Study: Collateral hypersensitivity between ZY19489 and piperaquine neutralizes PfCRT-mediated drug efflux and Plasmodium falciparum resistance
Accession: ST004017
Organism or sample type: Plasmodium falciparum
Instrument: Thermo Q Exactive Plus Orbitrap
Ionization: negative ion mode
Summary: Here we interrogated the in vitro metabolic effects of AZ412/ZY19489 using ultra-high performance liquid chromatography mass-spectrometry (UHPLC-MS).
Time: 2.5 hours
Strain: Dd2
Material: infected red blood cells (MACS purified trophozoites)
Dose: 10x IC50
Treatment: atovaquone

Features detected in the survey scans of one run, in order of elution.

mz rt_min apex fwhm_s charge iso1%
690.508 19.63 2.8e5 5 - -
719.534 19.63 2.1e5 5 - -
649.554 19.63 1.9e5 5 - -
636.460 19.63 1.8e5 6 - -
665.523 19.63 1.8e5 3 - -
543.225 19.63 1.7e5 5 - -
718.503 19.63 1.5e5 5 - -
593.527 19.63 1.4e5 5 - -
431.274 19.63 1.3e5 3 - -
665.487 19.63 1.3e5 4 - -
664.455 19.63 1.3e5 5 - -
663.507 19.63 1.1e5 3 - -
739.560 19.63 1.1e5 4 - -
555.475 19.63 1.1e5 5 - -
425.230 19.63 1.1e5 5 - -
675.533 19.63 1.1e5 3 - -
706.502 19.63 9.7e4 2 - -
680.596 19.63 9.7e4 4 - -
678.471 19.63 9.2e4 3 - -
429.278 19.63 7.3e4 3 - -
253.218 19.63 7.0e4 16 - -
349.203 19.63 7.0e4 4 - -
449.264 19.63 4.5e5 6 1 27
313.214 19.63 3.7e5 11 - -
338.234 19.63 3.4e5 41 1 22
398.211 19.63 3.1e5 5 - -
403.237 19.63 1.9e5 5 - -
568.434 19.63 1.8e5 4 - -
487.301 19.63 1.4e5 5 - -
299.271 19.63 1.4e5 6 - -
527.480 19.63 1.3e5 3 - -
377.208 19.63 1.3e5 6 - -
400.208 19.63 9.5e4 4 - -
526.496 19.63 9.2e4 3 - -
594.413 19.63 8.3e4 3 - -
772.549 19.63 8.3e4 3 - -
260.187 19.64 3.6e5 5 - -
634.481 19.64 1.6e5 7 - -
274.182 19.64 9.7e4 3 - -
703.539 19.65 5.0e5 5 1 42
359.293 19.65 4.6e5 7 1 20
358.224 19.65 4.6e5 34 1 19
336.291 19.65 2.8e5 6 - -
367.270 19.65 2.0e5 6 - -
384.195 19.65 1.9e5 6 - -
415.282 19.65 1.6e5 22 - -
595.506 19.65 1.4e5 6 - -
691.502 19.65 1.1e5 3 - -
426.323 19.65 9.3e4 6 - -
364.261 19.65 6.9e4 9 - -
365.245 19.66 4.6e5 51 - -
265.192 19.66 3.2e5 18 - -
441.407 19.66 1.9e5 5 - -
257.176 19.66 1.6e5 5 - -
304.192 19.66 1.5e5 11 - -
782.711 19.66 1.2e5 6 2 98
461.182 19.66 1.2e5 5 - -
495.261 19.66 1.0e5 3 - -
717.518 19.66 9.7e4 3 - -
316.192 19.66 9.2e4 7 - -
484.412 19.66 9.1e4 5 - -
381.313 19.66 8.7e4 15 - -
291.161 19.66 8.1e4 3 - -
260.166 19.66 7.8e4 3 - -
354.248 19.66 7.7e4 12 - -
341.318 19.66 7.0e4 3 - -
385.271 19.67 6.5e5 26 1 25
263.213 19.67 3.5e5 5 - -
301.250 19.67 1.5e5 10 - -
373.244 19.67 9.9e4 11 - -
399.214 19.67 9.2e4 5 - -
251.177 19.67 8.8e4 7 - -
374.218 19.67 8.0e4 10 - -
427.318 19.67 7.4e4 6 - -
323.235 19.68 4.2e5 7 1 20
262.181 19.68 3.1e5 9 - -
636.533 19.68 2.8e5 5 1 37
384.276 19.68 2.5e5 6 - -
339.266 19.68 1.8e5 9 - -
404.227 19.68 1.8e5 5 - -
578.418 19.68 1.5e5 9 - -
411.251 19.68 1.4e5 38 - -
349.222 19.68 1.1e5 13 - -
430.301 19.68 1.0e5 6 - -
400.290 19.68 8.9e4 13 - -
403.231 19.68 8.8e4 5 - -
359.212 19.68 8.6e4 4 - -
343.297 19.68 8.1e4 8 - -
388.214 19.68 7.3e4 7 - -
336.182 19.68 7.1e4 6 - -
355.225 19.69 5.5e5 7 1 20
280.180 19.69 4.0e5 5 - -
294.208 19.69 4.0e5 17 1 16
410.339 19.69 3.4e5 5 1 28
608.429 19.69 1.7e5 5 - -
250.153 19.69 1.7e5 5 - -
398.266 19.69 1.3e5 8 - -
469.329 19.69 1.1e5 6 - -
313.222 19.69 1.0e5 10 - -
304.156 19.69 1.0e5 6 - -
375.229 19.69 9.9e4 42 - -
410.275 19.69 9.3e4 14 - -
380.292 19.69 8.2e4 3 - -
372.214 19.70 4.2e5 6 - -
536.371 19.70 2.7e5 5 1 33
470.397 19.70 2.1e5 11 1 26
413.267 19.70 1.6e5 63 - -
609.460 19.70 1.3e5 4 - -
356.264 19.70 7.9e4 11 - -
355.297 19.71 3.9e5 7 1 21
279.161 19.71 2.1e5 6 - -
592.434 19.71 1.3e5 4 - -
293.140 19.71 9.1e4 6 - -
391.274 19.72 6.0e5 6 1 20
286.203 19.72 4.1e5 6 1 17
316.229 19.72 2.1e5 6 - -
644.466 19.72 1.6e5 3 - -
661.554 19.72 1.5e5 5 - -
418.292 19.72 1.5e5 8 - -
367.225 19.72 9.5e4 13 - -
481.293 19.72 8.6e4 13 - -
356.318 19.72 7.8e4 5 - -
269.224 19.72 7.6e4 7 - -
514.285 19.72 7.3e4 2 - -
467.277 19.72 6.8e4 3 - -
702.508 19.72 6.7e4 3 - -
349.250 19.73 5.9e5 9 1 23
370.216 19.73 2.6e5 5 1 38
385.179 19.73 1.8e5 5 - -
405.259 19.73 1.4e5 13 - -
385.227 19.73 1.2e5 6 - -
747.566 19.73 8.8e4 3 - -
331.180 19.73 8.2e4 6 - -
283.239 19.73 7.8e4 7 - -
333.227 19.73 7.5e4 8 - -
417.240 19.73 6.7e4 6 - -
449.151 19.74 5.1e5 5 1 17
396.240 19.74 2.7e5 20 1 26
373.235 19.74 2.7e5 6 - -
369.313 19.74 1.9e5 7 - -
388.233 19.74 1.2e5 7 - -
414.287 19.74 1.1e5 12 - -
258.171 19.74 8.6e4 6 - -
387.251 19.74 8.0e4 7 - -
561.392 19.74 7.5e4 3 - -
455.350 19.74 6.9e4 5 - -
371.256 19.75 4.2e5 19 1 21
311.235 19.75 2.8e5 50 - -
335.211 19.75 2.5e5 16 - -
440.264 19.75 2.5e5 5 - -
494.397 19.75 1.8e5 5 - -
325.203 19.75 1.2e5 13 - -
415.355 19.75 1.1e5 7 - -
437.266 19.75 1.1e5 63 - -
439.267 19.75 1.0e5 5 - -
397.235 19.75 1.0e5 61 - -
439.346 19.75 8.1e4 3 - -
345.276 19.75 8.0e4 5 - -
400.271 19.75 7.7e4 12 - -
443.350 19.75 7.4e4 6 - -
542.368 19.75 6.7e4 2 - -
392.209 19.76 3.9e5 5 1 23
322.240 19.76 2.7e5 14 - -
318.229 19.76 2.1e5 6 - -
293.224 19.76 1.1e5 7 - -
403.307 19.76 7.8e4 9 - -
364.250 19.77 6.4e5 9 1 21
256.229 19.77 4.2e5 5 - -
336.219 19.77 4.0e5 30 1 21
305.209 19.77 3.3e5 5 - -
296.223 19.77 2.6e5 6 - -
347.234 19.77 2.6e5 24 - -
393.349 19.77 2.1e5 6 - -
386.255 19.77 1.9e5 21 - -
435.270 19.77 1.6e5 4 - -
478.318 19.77 1.4e5 7 - -
408.324 19.77 1.4e5 6 - -
376.214 19.77 1.3e5 73 - -
292.205 19.77 1.2e5 5 - -
434.274 19.77 1.0e5 5 - -
650.992 19.77 8.9e4 2 - -
361.227 19.77 8.7e4 6 - -
416.303 19.77 8.6e4 3 - -
281.187 19.77 8.5e4 10 - -
405.240 19.77 8.4e4 42 - -
286.239 19.77 7.3e4 17 - -
375.243 19.77 7.2e4 7 - -
483.381 19.77 6.7e4 6 - -
495.308 19.77 6.6e4 9 - -
406.279 19.77 6.6e4 9 - -
418.261 19.78 3.9e5 6 - -
358.239 19.78 2.7e5 5 - -
323.271 19.78 2.1e5 6 - -
394.216 19.78 1.2e5 3 - -
340.228 19.78 1.2e5 5 - -
294.219 19.78 1.2e5 6 - -
951.258 19.78 1.1e5 6 - -
393.248 19.78 9.1e4 6 - -
343.213 19.78 8.1e4 4 - -
507.344 19.78 7.6e4 3 - -
421.235 19.78 7.5e4 7 - -
361.214 19.78 7.3e4 11 - -
333.255 19.78 7.1e4 6 - -
415.261 19.78 7.1e4 6 - -
420.296 19.78 6.6e4 6 - -
523.339 19.80 8.1e4 9 - -
357.192 19.80 7.2e4 3 - -
418.326 19.81 4.8e5 34 - -
464.302 19.81 3.7e5 5 1 29
362.282 19.81 3.2e5 5 1 23
271.211 19.81 2.9e5 9 - -
365.198 19.81 2.7e5 5 - -
467.266 19.81 2.2e5 5 - -
425.266 19.81 2.1e5 39 - -
265.145 19.81 1.9e5 5 - -
307.203 19.81 1.8e5 6 - -
431.313 19.81 1.8e5 16 - -
389.245 19.81 1.7e5 11 - -
316.169 19.81 1.6e5 6 - -
283.111 19.81 1.5e5 4 - -
526.496 19.81 1.4e5 5 - -
332.182 19.81 1.4e5 4 - -
317.245 19.81 1.4e5 3 - -
428.266 19.81 1.4e5 11 - -
293.196 19.81 1.3e5 6 - -
429.334 19.81 1.0e5 14 - -
376.233 19.81 9.5e4 5 - -
452.266 19.81 9.1e4 15 - -
394.271 19.81 8.8e4 10 - -
401.266 19.81 8.3e4 27 - -
331.173 19.81 8.2e4 14 - -
341.209 19.81 8.1e4 11 - -
337.209 19.81 8.1e4 10 - -
407.269 19.81 7.9e4 3 - -
345.240 19.81 7.7e4 9 - -
426.287 19.81 7.0e4 5 - -
384.240 19.82 3.6e5 9 1 29
330.185 19.82 3.6e5 5 - -
459.203 19.82 2.3e5 5 - -
390.230 19.82 2.3e5 26 - -
276.197 19.82 1.1e5 10 - -
423.251 19.82 1.0e5 72 - -
426.298 19.82 9.5e4 7 - -
521.360 19.82 8.3e4 3 - -
295.155 19.82 6.7e4 3 - -
431.221 19.82 1.1e5 3 - -
440.339 19.82 1.1e5 3 - -
307.156 19.82 9.9e4 4 - -
448.271 19.82 9.1e4 12 - -
571.329 19.82 8.1e4 2 - -
284.223 19.83 6.0e5 6 1 20
345.248 19.83 2.3e5 6 - -
607.507 19.83 2.1e5 6 - -
509.360 19.83 1.5e5 7 - -
326.295 19.83 1.3e5 4 - -
362.246 19.83 1.2e5 7 - -
449.174 19.83 1.1e5 4 - -
650.476 19.83 9.2e4 7 - -
398.275 19.83 9.1e4 10 - -
318.185 19.84 6.4e5 5 1 18
621.522 19.84 6.3e5 4 1 38
740.512 19.84 5.3e5 5 1 51
262.145 19.84 4.8e5 5 1 19
290.177 19.84 3.9e5 13 - -
611.539 19.84 1.7e5 4 - -
722.559 19.84 1.5e5 3 - -
433.357 19.84 1.0e5 3 - -
680.596 19.84 9.6e4 3 - -
373.227 19.84 9.0e4 4 - -
440.322 19.84 8.2e4 11 - -
661.554 19.84 8.2e4 4 - -
626.549 19.84 8.1e4 4 - -
469.293 19.84 6.9e4 13 - -
324.183 19.84 6.7e4 5 - -
431.335 19.85 6.1e5 5 1 16
408.310 19.85 5.1e5 6 1 24
595.507 19.85 2.6e5 4 1 40
636.533 19.85 1.9e5 4 - -
597.522 19.85 1.8e5 4 - -
684.616 19.85 1.7e5 5 1 39
281.176 19.85 1.4e5 6 - -
692.560 19.85 1.3e5 4 - -
647.538 19.85 1.1e5 2 - -
463.282 19.85 1.1e5 56 - -
596.538 19.85 1.0e5 2 - -
350.282 19.85 8.0e4 3 - -
277.145 19.86 6.4e5 5 1 19
457.402 19.86 5.3e5 6 1 29
653.621 19.86 4.1e5 4 1 41
422.295 19.86 2.2e5 5 - -
675.603 19.86 1.5e5 3 - -
392.317 19.86 1.5e5 9 - -
649.554 19.86 1.2e5 3 - -
419.256 19.86 1.2e5 50 - -
446.347 19.86 1.0e5 3 - -
640.528 19.86 9.5e4 3 - -
497.324 19.86 8.6e4 8 - -
386.328 19.86 8.4e4 3 - -
430.338 19.86 7.8e4 4 - -
443.386 19.86 7.6e4 3 - -
398.292 19.86 7.4e4 3 - -
367.297 19.86 7.0e4 13 - -
424.291 19.86 6.9e4 8 - -
439.355 19.87 5.9e5 10 1 26
265.181 19.87 4.6e5 5 - -
427.318 19.87 4.4e5 5 1 22
403.274 19.87 3.6e5 5 1 23
372.276 19.87 3.6e5 5 - -
543.363 19.87 3.0e5 5 - -
515.368 19.87 3.0e5 7 - -
430.293 19.87 1.7e5 5 - -
311.187 19.87 1.6e5 5 - -
542.367 19.87 1.4e5 4 - -
514.372 19.87 1.4e5 7 - -
329.209 19.87 1.4e5 5 - -
463.338 19.87 1.3e5 4 - -
419.330 19.87 1.2e5 30 - -
640.565 19.87 1.2e5 3 - -
255.197 19.87 1.2e5 9 - -
460.324 19.87 1.1e5 4 - -
627.533 19.87 1.1e5 3 - -
459.328 19.87 9.8e4 3 - -
356.318 19.87 9.6e4 5 - -
664.492 19.87 9.3e4 4 - -
283.203 19.87 8.6e4 15 - -
333.219 19.87 7.8e4 20 - -
415.261 19.87 7.5e4 5 - -
392.293 19.87 7.1e4 11 - -
445.308 19.87 7.0e4 6 - -
349.227 19.88 4.3e5 5 - -
346.203 19.88 3.0e5 7 - -
328.250 19.88 2.6e5 7 - -
662.585 19.88 2.3e5 5 1 46
351.224 19.88 1.4e5 4 - -
277.192 19.88 9.8e4 11 - -
311.206 19.88 8.6e4 6 - -
478.301 19.88 8.2e4 3 - -
459.288 19.88 7.1e4 19 - -
373.271 19.89 5.1e5 7 1 20
421.272 19.89 5.1e5 7 1 28
487.301 19.89 4.2e5 5 1 24
486.305 19.89 2.4e5 5 - -
413.275 19.89 9.5e4 6 - -
376.246 19.89 9.2e4 4 - -
314.234 19.90 4.2e5 6 1 22
342.265 19.90 1.6e5 7 - -
579.473 19.90 1.0e5 3 - -
251.166 19.90 9.5e4 9 - -
375.251 19.90 8.5e4 3 - -
293.176 19.90 6.7e4 3 - -
263.213 19.91 3.8e5 5 - -
557.491 19.91 3.6e5 4 1 33
544.434 19.91 2.3e5 3 - -
422.340 19.91 2.1e5 5 - -
499.412 19.91 1.1e5 7 - -
258.208 19.91 9.4e4 9 - -
481.365 19.91 8.6e4 2 - -
415.355 19.91 6.8e4 4 - -
485.397 19.92 4.6e5 3 1 29
273.227 19.92 2.9e5 5 - -
525.392 19.92 2.7e5 6 1 34
540.402 19.92 1.8e5 5 - -
499.376 19.92 1.8e5 5 - -
531.402 19.92 1.7e5 5 - -
553.423 19.92 1.7e5 5 - -
494.397 19.92 1.4e5 6 - -
554.418 19.92 1.4e5 4 - -
443.350 19.92 9.1e4 27 - -
530.418 19.92 8.9e4 3 - -
372.260 19.92 6.6e4 3 - -
512.407 19.93 6.5e5 4 1 29
503.407 19.93 5.6e5 3 1 28
483.343 19.93 4.5e5 4 1 29
588.486 19.93 3.9e5 5 1 30
514.423 19.93 3.0e5 4 1 30
291.198 19.93 2.6e5 5 - -
581.418 19.93 2.2e5 4 - -
501.392 19.93 2.1e5 5 - -
584.465 19.93 1.8e5 5 - -
582.450 19.93 1.7e5 5 - -
583.434 19.93 1.7e5 5 - -
364.194 19.93 1.7e5 4 - -
386.211 19.93 1.2e5 6 - -
600.460 19.93 1.1e5 3 - -
562.452 19.93 9.7e4 3 - -
610.445 19.93 9.6e4 3 - -
404.264 19.93 9.6e4 17 - -
551.407 19.93 9.2e4 3 - -
594.450 19.93 8.3e4 3 - -
381.313 19.93 8.3e4 7 - -
495.381 19.93 8.1e4 5 - -
282.227 19.93 6.9e4 3 - -
312.180 19.94 6.7e5 6 1 17
511.376 19.94 3.9e5 4 1 34
350.217 19.94 3.7e5 5 - -
410.256 19.94 3.7e5 46 1 24
390.266 19.94 3.6e5 8 1 21
401.258 19.94 3.4e5 5 1 27
365.282 19.94 3.4e5 6 1 23
471.381 19.94 3.2e5 7 1 26
